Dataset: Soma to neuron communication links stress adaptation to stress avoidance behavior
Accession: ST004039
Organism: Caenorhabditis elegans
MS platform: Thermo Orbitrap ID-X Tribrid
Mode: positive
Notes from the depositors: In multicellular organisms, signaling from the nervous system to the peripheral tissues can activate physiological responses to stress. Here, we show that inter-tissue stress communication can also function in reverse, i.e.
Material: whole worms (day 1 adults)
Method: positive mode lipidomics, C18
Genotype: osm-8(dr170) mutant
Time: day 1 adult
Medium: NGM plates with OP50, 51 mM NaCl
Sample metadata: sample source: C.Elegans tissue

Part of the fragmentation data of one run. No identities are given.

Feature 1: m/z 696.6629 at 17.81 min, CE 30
> 50 %: 88.112
15–50 %: 89.115, 120.138, 194.099, 238.975, 591.605, 246.121, 620.942

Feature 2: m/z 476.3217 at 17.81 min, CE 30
> 50 %: 88.112
15–50 %: 59.060, 214.251, 171.181

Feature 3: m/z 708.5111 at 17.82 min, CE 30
> 50 %: 551.328, 495.268, 607.392
15–50 %: 663.455, 88.112
4–15 %: 555.658, 211.965

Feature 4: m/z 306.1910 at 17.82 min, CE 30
> 50 %: 102.554, 225.825, 77.268, 68.267, 72.662, 226.645

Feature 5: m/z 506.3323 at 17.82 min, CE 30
> 50 %: 88.112
15–50 %: 78.100, 173.928, 59.060

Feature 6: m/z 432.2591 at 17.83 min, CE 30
> 50 %: 88.112
4–15 %: 102.127, 59.061, 255.323

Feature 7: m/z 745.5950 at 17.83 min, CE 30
> 50 %: 605.583, 89.060, 133.086
15–50 %: 546.131, 177.113, 85.101, 259.937, 118.971, 398.132, 107.885

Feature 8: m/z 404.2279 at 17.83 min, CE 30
> 50 %: 88.112
15–50 %: 102.127, 370.387, 102.857

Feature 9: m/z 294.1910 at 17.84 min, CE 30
> 50 %: 55.599, 74.086, 97.135, 98.169, 209.116, 127.484, 205.278

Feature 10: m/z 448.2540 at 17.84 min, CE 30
> 50 %: 88.112
15–50 %: 102.128
4–15 %: 342.926, 298.953

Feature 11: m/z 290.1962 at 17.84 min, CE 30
> 50 %: 169.087
15–50 %: 61.446, 61.386, 79.322, 54.263

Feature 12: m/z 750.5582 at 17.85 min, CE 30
> 50 %: 88.112
≤ 4 %: 129.330, 420.621, 101.402, 172.773, 662.768, 90.687

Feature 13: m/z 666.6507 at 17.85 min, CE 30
> 50 %: 158.259, 341.704, 637.949, 260.646, 101.190, 326.496

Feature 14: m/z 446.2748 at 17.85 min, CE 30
> 50 %: 88.112
15–50 %: 102.127, 343.517
4–15 %: 92.709, 173.618, 253.690, 126.101, 55.523

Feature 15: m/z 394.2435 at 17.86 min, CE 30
> 50 %: 88.112
15–50 %: 71.089, 218.771, 106.990, 68.940, 106.905

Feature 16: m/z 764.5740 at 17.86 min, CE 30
> 50 %: 102.128
4–15 %: 640.737, 551.398, 150.163

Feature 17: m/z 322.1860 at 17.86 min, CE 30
> 50 %: 90.066, 90.925, 290.751, 163.899, 237.146, 114.838

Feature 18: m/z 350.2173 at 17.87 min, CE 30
> 50 %: 125.914, 128.006, 57.594

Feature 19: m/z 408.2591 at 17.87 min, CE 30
> 50 %: 97.065, 88.112, 170.826, 376.842

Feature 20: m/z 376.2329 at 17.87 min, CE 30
> 50 %: 88.112
15–50 %: 86.641, 97.065, 73.465, 55.170, 125.522

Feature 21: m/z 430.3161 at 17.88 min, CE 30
> 50 %: 88.112
15–50 %: 59.060, 76.027, 102.128

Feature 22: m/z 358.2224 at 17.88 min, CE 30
> 50 %: 88.112
15–50 %: 105.711, 170.455, 69.479, 75.117, 204.983

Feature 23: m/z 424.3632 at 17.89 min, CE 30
> 50 %: 133.087, 121.777, 200.738, 251.015, 276.415, 56.202, 54.287, 58.762, 55.759, 63.743

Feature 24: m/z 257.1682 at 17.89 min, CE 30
> 50 %: 257.167
15–50 %: 232.273, 67.913

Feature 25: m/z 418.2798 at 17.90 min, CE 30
> 50 %: 88.112
15–50 %: 102.128, 291.097, 194.129, 89.098

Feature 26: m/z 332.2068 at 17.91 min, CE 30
> 50 %: 88.112, 101.743
15–50 %: 100.393, 207.736, 200.546, 187.673, 87.011, 93.453

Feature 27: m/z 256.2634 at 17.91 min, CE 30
> 50 %: 256.263
4–15 %: 163.921, 163.180

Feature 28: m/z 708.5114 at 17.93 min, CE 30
> 50 %: 495.263, 551.326, 607.389
15–50 %: 663.456
4–15 %: 439.198, 184.075, 171.911, 302.897, 438.813

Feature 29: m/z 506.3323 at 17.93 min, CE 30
> 50 %: 88.112
15–50 %: 59.060, 189.902, 313.355

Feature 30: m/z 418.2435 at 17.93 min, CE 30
> 50 %: 88.112
15–50 %: 102.128, 73.059, 53.915, 123.082, 168.016
